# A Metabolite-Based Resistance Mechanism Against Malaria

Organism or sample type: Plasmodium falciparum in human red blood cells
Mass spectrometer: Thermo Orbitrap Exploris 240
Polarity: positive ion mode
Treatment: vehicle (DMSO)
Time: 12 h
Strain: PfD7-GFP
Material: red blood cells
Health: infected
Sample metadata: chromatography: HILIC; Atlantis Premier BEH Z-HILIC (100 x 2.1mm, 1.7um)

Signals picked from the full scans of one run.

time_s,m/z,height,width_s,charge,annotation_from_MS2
3,110.0198,6.0e5,3,-,
3,328.9150,6.3e5,3,-,
15,74.0963,1.2e6,15,-,
43,647.4575,9.5e5,5,1,
43,708.5101,7.7e5,5,1,
45,350.3258,1.1e6,5,1,
45,60.0442,8.5e5,16,-,
49,347.1594,1.1e6,6,1,C18H23N2O5+
50,166.0859,2.5e6,5,1,C9H12NO2+
50,468.2429,8.7e5,6,1,C20H38NO11+
50,80.0492,6.2e5,8,-,
51,212.0913,1.8e6,4,1,C10H14NO4+
51,424.2169,1.3e6,6,1,C18H34NO10+
51,309.2265,8.8e5,4,1,C15H33O6+
51,429.1722,8.6e5,5,1,C18H30NaO10+
51,452.2481,6.0e5,5,1,
52,385.1461,2.0e6,5,1,
52,380.1907,1.9e6,5,1,
52,408.2220,9.1e5,5,1,
53,251.1848,1.6e6,5,1,
53,256.1175,1.4e6,5,1,C12H18NO5+
54,315.1333,2.8e6,6,1,C17H19N2O4+
54,426.3569,2.0e6,5,1,C25H48NO4+
54,428.3725,1.9e6,6,1,
54,323.1694,9.0e5,5,-,C14H27O8+
55,400.3413,1.9e6,5,1,C23H46NO4+
55,333.1438,1.3e6,5,1,C17H21N2O5+
55,261.1321,8.9e5,5,-,
55,362.1802,7.7e5,4,-,C16H28NO8+
55,301.1176,7.2e5,5,1,C16H17N2O4+
55,615.1783,1.5e6,4,1,
55,214.2525,7.2e5,6,-,
56,344.2271,2.4e6,3,-,C14H30O8 [M+NH4]+
56,432.2794,2.1e6,3,-,
56,388.2533,2.0e6,3,-,C16H34O9 [M+NH4]+
56,476.3055,1.9e6,3,-,
56,257.0990,1.8e6,4,-,
56,520.3312,1.6e6,4,1,
56,186.2212,1.2e6,4,-,
56,564.3577,1.2e6,4,-,C24H50O13 [M+NH4]+
56,200.2368,9.7e5,4,-,C13H30N+
56,361.1387,8.3e5,6,1,
56,608.3836,6.8e5,4,-,
56,235.1171,5.7e5,6,-,
57,195.1222,7.1e6,6,1,
57,239.1484,6.2e6,4,1,
57,300.2010,4.8e6,3,1,C12H26O7 [M+NH4]+
57,256.1750,2.3e6,4,-,
57,283.1745,1.7e6,3,-,
57,114.0911,1.2e6,11,-,
57,841.3889,9.9e5,3,-,
57,841.2223,8.1e5,3,-,
57,797.1055,7.9e5,4,-,
57,797.0527,7.5e5,4,-,
57,841.2776,6.9e5,4,-,
57,796.9998,6.3e5,3,-,
57,797.2643,5.7e5,3,-,
58,184.9851,9.4e5,7,-,
58,111.0914,7.5e5,17,-,C6H11N2+
63,79.0210,6.1e5,3,-,
68,79.0210,8.3e6,4,-,
68,150.0547,8.7e5,12,1,C8H8NO2+
68,74.0963,2.2e6,14,-,
68,182.0808,1.5e6,14,1,C9H12NO3+
69,79.0210,1.2e7,4,1,
70,123.0550,6.2e5,15,-,
71,79.0210,1.8e7,4,1,
72,79.0210,2.1e7,4,1,
77,79.0210,3.9e7,4,1,
77,123.0550,1.0e6,5,1,
77,97.0394,6.1e5,11,-,C4H5N2O+
78,79.0210,4.5e7,6,1,
78,74.0963,2.6e6,5,1,
80,79.0210,4.1e7,4,1,
80,74.0963,2.9e6,11,1,
80,85.0758,1.1e6,4,-,
80,333.3338,9.1e5,24,1,
83,332.3305,3.4e6,24,-,C23H42N [M]+
83,304.2993,1.6e6,23,-,C21H38N [M]+
83,300.2011,6.5e5,6,1,
84,258.0967,2.1e6,4,-,C11H16NO6+
85,130.1587,3.2e6,4,1,
85,81.0168,1.7e6,3,-,
85,239.1485,1.7e6,9,1,
85,80.0244,8.2e5,5,-,
85,256.1750,7.0e5,7,1,
85,284.2062,5.9e5,6,1,
86,68.4643,2.6e6,3,-,
86,68.5758,1.0e6,3,-,
87,195.1223,3.6e6,5,1,
87,240.1801,1.2e6,4,1,
89,74.0962,1.9e6,6,-,
90,79.0210,8.3e7,11,-,
90,81.0168,2.2e6,6,-,
90,707.2382,1.1e6,8,1,
90,819.2903,6.5e5,5,1,
91,684.1627,1.6e6,56,1,
91,661.1734,7.0e5,4,1,
92,616.1753,1.7e8,6,1,
92,614.1799,1.1e7,6,1,
92,68.4644,7.2e6,6,-,
92,657.2019,3.9e6,6,1,
92,68.5758,2.8e6,4,-,
92,700.1365,1.3e6,18,1,
92,669.1780,5.7e5,6,1,
92,80.0244,1.6e6,6,-,
93,79.0210,3.7e8,4,1,
93,694.1891,4.8e7,6,1,
93,80.0243,8.3e6,4,1,
93,157.0348,6.6e6,4,-,
93,692.1938,3.1e6,6,1,
93,80.0203,2.8e6,4,-,
93,361.1387,2.6e6,4,-,
93,77.1326,2.0e6,6,-,
93,97.0394,1.9e6,5,-,C4H5N2O+
93,175.0862,1.7e6,4,-,C10H11N2O+
93,61.0105,1.1e6,3,-,
93,63.9975,1.1e6,4,-,
93,151.0962,5.9e5,3,-,
94,79.0210,1.6e8,5,1,
94,60.0442,9.6e5,9,-,
95,79.0210,1.1e8,4,1,
96,79.0209,8.9e7,5,1,
96,178.1223,7.0e5,4,-,C11H16NO+
97,79.0211,7.6e7,4,1,
99,79.0210,5.5e7,6,1,
100,139.0499,7.2e5,5,1,C6H7N2O2+
101,79.0210,6.4e7,10,-,
102,299.0803,8.5e5,5,1,5'-Methylthioinosine; C11H14N4O4S [M+H]+
103,220.1176,1.4e6,8,1,pantothenic acid; C9H17NO5 [M+H]+
105,168.0652,8.8e6,6,1,C8H10NO3+
105,68.4644,2.7e6,38,-,
105,150.0547,1.9e6,4,-,C8H8NO2+
105,60.0442,8.8e5,12,-,
108,68.4644,2.6e6,6,-,
108,81.0168,9.9e5,16,-,
108,60.0442,9.9e5,6,-,
110,783.2332,1.5e6,15,1,
110,176.0736,7.2e5,6,-,C7H14NO2S+
111,168.0652,1.3e7,11,1,C8H10NO3+
111,150.0546,2.9e6,6,1,C8H8NO2+
114,246.1695,6.1e5,14,1,C12H24NO4+
117,180.0807,1.2e6,6,1,
117,176.0736,2.4e6,11,1,C7H14NO2S+
118,79.0210,1.3e7,5,-,
125,79.0210,8.9e6,4,-,
126,302.1956,8.4e5,11,1,
129,60.0442,9.1e5,14,-,
135,79.0210,6.7e6,16,-,
136,170.0808,3.1e6,15,1,C8H12NO3+
138,136.0615,6.8e5,11,-,C5H6N5+
142,232.1539,1.1e6,18,1,CAR 4:0; C11H21NO4 [M+H]+
145,74.0963,1.6e6,27,1,
147,137.0455,3.3e6,4,-,
148,60.0442,1.0e6,14,-,
155,137.0455,4.7e7,6,-,
155,118.1224,2.0e6,12,1,N;N-Diethylethanolamine; C6H15NO [M+H]+
155,159.0274,2.5e6,17,-,
155,60.0443,9.1e5,6,-,
155,138.0425,7.5e5,4,-,
156,295.0657,9.2e5,15,-,C10H8N8NaO2+
156,181.0829,6.6e5,18,1,
157,79.0210,3.6e6,10,-,
157,752.2137,2.6e6,18,1,
157,175.0013,2.3e6,17,-,
158,273.0839,2.8e6,13,1,
158,138.0425,7.9e5,11,1,
159,137.0456,5.1e7,7,1,
159,138.0488,2.8e6,15,1,
162,134.1174,1.7e6,13,1,C6H16NO2+
162,355.0629,6.5e5,12,1,
164,60.0443,9.2e5,11,-,
166,137.0456,2.8e7,5,-,
166,68.4644,9.2e5,5,-,
168,79.0210,2.9e6,10,-,
170,61.0395,9.9e5,12,1,
171,68.4644,9.9e5,34,-,
174,202.1798,1.9e6,7,-,4-Hydroxy-1-(2-hydroxyethyl)-2;2;6;6-tetramethylpiperidine; C11H23NO2 [M+H]+
176,79.0211,2.5e6,5,-,
179,188.0703,5.9e5,6,-,
180,202.1798,2.5e6,13,-,4-Hydroxy-1-(2-hydroxyethyl)-2;2;6;6-tetramethylpiperidine; C11H23NO2 [M+H]+
180,79.0210,2.5e6,5,-,
181,60.0443,1.0e6,23,-,
184,247.1437,6.9e6,17,1,Hypaphorine; C14H18N2O2 [M+H]+
184,79.0210,2.3e6,4,-,
184,188.0703,7.0e5,11,1,
185,263.1386,2.0e6,27,1,C14H19N2O3+
186,79.0210,2.2e6,3,-,
189,74.0963,9.7e5,15,-,
191,60.0442,9.6e5,5,-,
194,218.1383,4.5e6,24,1,
195,79.0210,1.8e6,16,-,
197,79.0211,1.8e6,5,-,
200,74.0963,1.1e6,17,-,
201,60.0443,9.2e5,16,-,
202,104.1068,6.2e5,4,-,C5H14NO+
204,104.1068,3.4e6,3,1,C5H14NO+
206,104.1068,9.8e6,3,1,C5H14NO [M]+
208,104.1067,2.2e7,3,1,C5H14NO [M]+
209,104.1067,2.9e7,4,1,C5H14NO [M]+
212,104.1067,5.0e7,4,1,C5H14NO [M]+
213,105.1100,3.1e6,5,-,
213,60.0442,8.6e5,6,-,
213,148.1137,5.8e5,5,-,
216,104.1067,7.1e7,5,1,C5H14NO [M]+
217,104.1067,8.7e7,6,-,C5H14NO [M]+
218,74.0963,7.4e5,6,-,
219,104.1068,9.3e7,6,-,C5H14NO [M]+
220,79.0210,1.4e6,15,-,
223,60.0442,9.1e5,10,-,
224,104.1068,9.6e7,6,1,C5H14NO [M]+
224,105.1100,5.2e6,15,1,
228,104.1068,6.8e7,4,-,C5H14NO [M]+
229,74.0963,1.0e6,11,-,
230,60.0443,8.6e5,12,-,
234,104.1068,2.7e7,5,-,C5H14NO [M]+
234,160.1329,5.2e6,4,1,C8H18NO2+
236,104.1068,1.0e7,6,-,C5H14NO [M]+
241,74.0963,1.1e6,22,-,
243,160.1329,1.3e7,32,1,C8H18NO2+
244,60.0443,9.0e5,49,-,
246,161.1365,1.1e6,5,-,
251,79.0210,9.7e5,34,-,
272,90.0911,8.8e5,17,1,C4H12NO+
277,132.1017,1.6e6,7,-,
277,120.0806,1.3e6,5,-,C8H10N+
280,132.1017,3.2e6,4,-,
280,224.1278,5.7e5,5,-,C12H18NO3+
281,167.0893,2.2e6,6,-,
282,79.0210,6.7e5,10,-,
283,132.1017,5.2e6,3,-,
284,152.0564,9.9e5,5,-,guanine; C5H5N5O [M+H]+
286,86.0962,1.1e6,5,-,C5H12N+
288,85.0758,8.1e5,4,-,
289,120.0806,4.7e6,6,-,C8H10N+
289,174.0383,9.3e5,7,1,
290,781.2541,1.6e6,22,-,
291,152.0565,1.6e6,7,1,guanine; C5H5N5O [M+H]+
292,190.0123,2.6e6,14,1,
293,174.0383,9.4e5,8,-,
294,166.0860,4.3e7,15,1,C9H12NO2+
294,172.1061,7.2e6,19,1,
294,120.0806,5.8e6,7,1,C8H10N+
294,86.0962,4.3e6,7,-,C5H12N+
294,152.0564,1.5e6,6,-,
294,782.2574,7.9e5,23,-,
294,60.0443,5.8e5,26,-,
295,126.1007,7.0e5,19,-,
295,79.0211,5.7e5,4,-,
298,224.1278,2.9e6,18,1,C12H18NO3+
299,204.1227,3.5e7,24,1,Acetylcarnitine; C9H17NO4 [M+H]+
299,120.0806,4.8e6,5,1,C8H10N+
299,205.1260,3.4e6,30,1,
300,86.0962,5.8e6,6,-,C5H12N+
301,132.1017,5.2e7,4,-,
304,86.0962,8.5e6,7,1,C5H12N+
306,132.1017,6.9e7,7,1,
307,139.1188,3.8e6,19,-,
307,747.2699,2.1e6,18,1,
308,86.0962,8.6e6,6,1,C5H12N+
309,132.1017,7.3e7,6,1,
309,139.1187,3.6e6,9,-,
310,86.0962,8.6e6,6,-,C5H12N+
313,74.0963,5.8e5,6,-,
314,166.0859,9.7e5,6,-,C9H11NO2 [M+H]+
315,262.1645,3.4e6,26,1,CAR 5:0;O; C12H23NO5 [M+H]+
316,86.0962,3.0e6,6,-,C5H12N+
320,74.0963,7.5e5,7,-,
321,86.0962,2.1e6,4,-,C5H12N+
324,144.1016,9.7e6,6,-,
325,292.1321,9.2e5,19,1,
328,86.0962,4.6e6,10,-,C5H12N+
330,139.1188,2.7e6,10,-,
335,132.1017,3.6e7,5,1,
336,86.0962,5.7e6,9,1,C5H12N+
336,139.1189,3.4e6,6,-,
337,221.0917,7.0e6,15,1,
337,133.1050,2.4e6,18,1,
338,202.1547,1.0e6,19,-,
339,144.1016,5.1e7,14,1,
339,287.1961,8.0e5,14,1,
340,86.0962,5.3e6,6,-,C5H12N+
340,132.1018,2.5e7,4,-,
341,144.1017,5.2e7,14,1,
341,265.1113,9.7e6,27,1,Thiamine; C12H17N4OS [M]+
342,182.0575,7.5e5,13,1,
345,188.0703,9.0e5,4,-,
346,118.0861,2.9e6,4,-,
348,74.0963,8.9e5,15,-,
349,118.0861,1.4e7,4,-,
349,176.1278,1.2e6,17,1,C8H18NO3+
353,205.0968,5.4e6,13,1,Tryptophan; C11H12N2O2 [M+H]+
353,188.0703,2.9e6,13,-,
353,354.1169,2.4e6,23,1,
355,186.1122,5.9e5,15,1,C9H16NO3+
356,118.0860,7.1e7,12,1,
357,156.0419,5.7e5,7,1,
361,229.1543,6.2e6,29,1,
361,118.0836,7.2e5,11,-,
363,316.1610,3.0e6,18,1,
363,338.1430,7.4e5,20,1,
364,118.0861,7.7e7,8,1,
364,235.1649,1.7e6,15,1,
364,176.1391,1.5e6,18,1,C7H18N3O2+
364,162.1234,7.4e5,4,-,
366,118.0861,6.9e7,6,1,
366,162.1235,8.3e5,6,1,
371,188.1278,4.3e6,11,1,C9H18NO3+
371,74.0963,1.5e6,6,-,
372,179.0045,6.0e5,12,1,
376,150.0581,2.5e6,12,1,Methionine; C5H11NO2S [M+H]+
376,74.0963,1.8e6,5,-,
376,248.1489,8.2e5,9,1,CAR 4:0;O; C11H21NO5 [M+H]+
376,111.0915,6.4e5,13,-,C6H11N2+
377,176.1279,2.4e6,7,1,C8H18NO3+
377,156.0719,1.1e6,12,-,
377,150.1122,1.1e6,7,-,
377,146.1174,2.9e6,3,-,
378,74.0963,2.3e6,10,-,
379,146.1174,1.1e7,3,-,C7H16NO2+
379,74.0963,1.9e6,3,-,
381,118.0861,3.1e6,12,-,
382,146.1174,2.1e7,3,1,C7H16NO2+
383,138.0548,5.8e5,7,1,C7H8NO2+
384,147.1207,1.7e6,11,1,
388,188.1279,4.2e6,10,1,C9H18NO3+
389,74.0963,2.9e6,10,-,
396,111.0915,8.7e5,20,-,C6H11N2+
397,74.0963,3.2e6,6,1,
398,146.0922,9.6e5,8,1,C5H12N3O2+
401,74.0963,3.4e6,22,-,
402,111.0915,9.4e5,6,-,C6H11N2+
402,241.1544,9.9e6,46,1,C12H21N2O3+
402,118.0861,2.2e6,4,-,
403,176.1278,8.3e6,8,1,C8H18NO3+
403,177.1312,7.4e5,8,1,
404,130.0860,1.7e6,3,-,C6H12NO2+
404,72.0806,8.6e5,4,-,
406,118.0860,8.8e6,4,-,C5H12NO2+
407,72.0806,2.2e6,4,-,
407,123.1028,8.4e5,4,-,
408,160.0966,3.5e6,5,1,
409,118.0861,1.2e7,3,-,C5H12NO2+
410,272.1060,6.3e5,12,1,C11H18N3O3S+
411,202.0530,5.7e5,10,1,C8H12NO3S+
413,132.1016,6.9e5,6,-,
414,130.0860,2.2e7,6,1,
414,72.0807,4.3e6,6,1,
414,494.8109,7.6e5,3,-,
414,118.0861,2.0e7,9,1,C5H12NO2+
414,123.1028,1.7e6,9,-,
415,84.0806,6.4e5,6,1,C5H10N+
417,130.0860,2.3e7,7,-,
417,198.0524,9.7e5,4,1,
417,116.0704,9.6e5,4,-,
418,132.1017,6.9e5,7,-,
418,182.0784,6.4e5,4,1,
419,160.0966,8.2e6,13,1,
419,161.0999,7.1e5,8,1,
419,182.0785,7.1e5,6,1,
420,70.0650,5.8e5,4,-,
421,203.1387,1.6e7,6,1,
421,116.0704,1.0e7,3,-,
421,204.1420,1.6e6,6,1,
421,111.0915,8.4e5,5,-,C6H11N2+
423,121.0871,2.7e6,4,-,
424,116.0704,3.1e7,4,1,
425,74.0963,4.9e6,16,-,
426,116.0704,4.6e7,8,1,
426,121.0871,4.5e6,4,-,
426,111.0915,1.1e6,5,-,C6H11N2+
427,174.1122,2.8e6,11,1,C8H16NO3+
428,70.0650,2.7e6,5,1,
428,117.0736,2.5e6,6,1,
430,70.0650,2.8e6,9,1,
433,70.0650,9.6e5,4,-,
434,241.1543,7.9e6,23,-,C12H21N2O3+
434,74.0963,5.5e6,6,-,
434,111.0915,1.0e6,7,-,C6H11N2+
437,74.0963,5.7e6,5,-,
438,111.0915,1.1e6,6,-,C6H11N2+
441,162.1122,9.6e6,9,1,C7H16NO3+
441,163.1155,8.0e5,9,1,
444,84.9110,1.3e6,6,-,
447,84.9110,1.5e6,3,-,
447,86.9084,6.1e5,9,-,
448,74.0963,6.5e6,13,1,
450,74.0963,5.9e6,6,1,
450,132.1016,5.7e5,6,-,
450,162.1121,1.9e7,5,1,C7H16NO3+
450,229.1542,1.8e7,5,1,
450,200.0680,2.8e6,5,1,
450,122.9242,1.3e6,3,-,
450,267.1101,9.1e5,5,1,
452,124.9223,8.2e5,4,-,
452,279.1100,6.1e5,6,1,
453,182.0808,1.6e6,9,1,C9H12NO3+
459,262.1281,1.3e6,5,1,CAR 4:1;O2; C11H19NO6 [M+H]+
462,122.9243,2.4e7,11,-,
462,124.9223,3.9e6,9,1,
